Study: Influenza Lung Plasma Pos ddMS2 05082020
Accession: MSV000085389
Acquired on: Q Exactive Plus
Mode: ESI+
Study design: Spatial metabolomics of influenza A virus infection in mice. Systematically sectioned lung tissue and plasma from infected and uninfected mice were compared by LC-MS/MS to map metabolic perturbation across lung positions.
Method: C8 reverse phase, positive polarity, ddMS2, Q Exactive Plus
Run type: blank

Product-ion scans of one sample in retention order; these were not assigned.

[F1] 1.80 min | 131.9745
| m/z | rel. int. |
|---|---|
| 56.966 | 2 |
| 60.987 | 1 |
| 69.071 | 5 |
| 71.930 | 1 |
| 72.045 | 2 |
| 78.998 | 5 |
| 80.994 | 4 |
| 86.061 | 3 |
| 86.097 | 89 |
| 87.045 | 2 |
| 89.940 | 1 |
| 90.055 | 3 |
| 90.904 | 38 |
| 90.948 | 2 |
| 97.008 | 10 |
| 99.004 | 51 |
| 104.009 | 3 |
| 107.951 | 2 |
| 108.914 | 4 |
| 114.055 | 2 |
| 122.020 | 100 |
| 126.962 | 2 |

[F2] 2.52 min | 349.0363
| m/z | rel. int. |
|---|---|
| 184.868 | 5 |
| 200.127 | 5 |
| 255.975 | 5 |
| 288.325 | 4 |
| 349.038 | 100 |

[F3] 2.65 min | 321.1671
| m/z | rel. int. |
|---|---|
| 81.071 | 4 |
| 90.118 | 3 |
| 91.055 | 4 |
| 95.087 | 6 |
| 106.133 | 3 |
| 106.981 | 3 |
| 134.079 | 5 |
| 191.108 | 3 |
| 321.168 | 100 |

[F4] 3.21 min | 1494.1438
| m/z | rel. int. |
|---|---|
| 104.108 | 3 |
| 125.000 | 22 |
| 184.074 | 100 |
| 185.077 | 3 |
| 198.090 | 1 |
| 734.570 | 12 |
| 735.573 | 1 |
| 760.584 | 13 |
| 762.602 | 1 |
| 1494.150 | 20 |

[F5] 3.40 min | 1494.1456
| m/z | rel. int. |
|---|---|
| 104.108 | 2 |
| 125.000 | 21 |
| 184.074 | 100 |
| 185.077 | 2 |
| 198.090 | 1 |
| 734.571 | 14 |
| 760.585 | 15 |
| 1494.152 | 20 |

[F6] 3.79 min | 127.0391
| m/z | rel. int. |
|---|---|
| 55.019 | 3 |
| 58.066 | 4 |
| 59.061 | 10 |
| 68.050 | 3 |
| 69.054 | 3 |
| 70.994 | 3 |
| 71.050 | 8 |
| 80.007 | 3 |
| 81.034 | 3 |
| 81.046 | 8 |
| 81.071 | 7 |
| 83.061 | 3 |
| 84.082 | 6 |
| 85.077 | 5 |
| 86.061 | 3 |
| 97.077 | 5 |
| 99.056 | 4 |
| 99.092 | 3 |
| 109.077 | 6 |
| 110.024 | 5 |
| 120.905 | 3 |
| 127.040 | 100 |

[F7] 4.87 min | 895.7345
| m/z | rel. int. |
|---|---|
| 67.055 | 11 |
| 69.071 | 7 |
| 70.015 | 4 |
| 71.086 | 5 |
| 79.055 | 8 |
| 81.071 | 14 |
| 83.086 | 6 |
| 91.055 | 5 |
| 93.071 | 7 |
| 95.086 | 15 |
| 109.102 | 8 |
| 135.118 | 4 |
| 184.074 | 6 |
| 319.225 | 8 |
| 550.490 | 4 |
| 613.474 | 7 |
| 679.337 | 4 |
| 789.838 | 4 |
| 806.510 | 5 |
| 895.737 | 100 |

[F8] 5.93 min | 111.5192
| m/z | rel. int. |
|---|---|
| 56.966 | 2 |
| 57.936 | 3 |
| 79.000 | 5 |
| 79.019 | 1 |
| 79.997 | 3 |
| 88.005 | 100 |
| 89.003 | 55 |
| 95.025 | 1 |
| 97.010 | 53 |
| 98.008 | 28 |
| 98.962 | 1 |
| 100.012 | 4 |
| 106.015 | 2 |
| 107.013 | 1 |

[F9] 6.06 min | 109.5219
| m/z | rel. int. |
|---|---|
| 68.994 | 2 |
| 72.938 | 3 |
| 78.000 | 16 |
| 86.007 | 6 |
| 87.005 | 100 |
| 90.948 | 2 |
| 96.010 | 12 |

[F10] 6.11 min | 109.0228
| m/z | rel. int. |
|---|---|
| 67.055 | 3 |
| 67.997 | 1 |
| 70.942 | 3 |
| 71.941 | 2 |
| 74.998 | 4 |
| 77.002 | 17 |
| 81.071 | 1 |
| 86.007 | 100 |
| 88.953 | 3 |
| 95.012 | 11 |
| 98.014 | 6 |
| 109.023 | 5 |

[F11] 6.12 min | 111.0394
| m/z | rel. int. |
|---|---|
| 56.966 | 6 |
| 57.936 | 1 |
| 60.045 | 3 |
| 69.994 | 1 |
| 70.904 | 1 |
| 72.938 | 1 |
| 79.000 | 4 |
| 79.019 | 3 |
| 87.005 | 13 |
| 88.005 | 100 |
| 96.010 | 1 |
| 97.010 | 52 |
| 98.962 | 1 |
| 99.014 | 4 |
| 100.014 | 2 |
| 106.015 | 3 |

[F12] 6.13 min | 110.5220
| m/z | rel. int. |
|---|---|
| 72.938 | 5 |
| 78.000 | 15 |
| 87.005 | 100 |
| 88.005 | 20 |
| 90.948 | 3 |
| 96.010 | 9 |
| 97.010 | 10 |
| 99.014 | 3 |
| 108.959 | 1 |
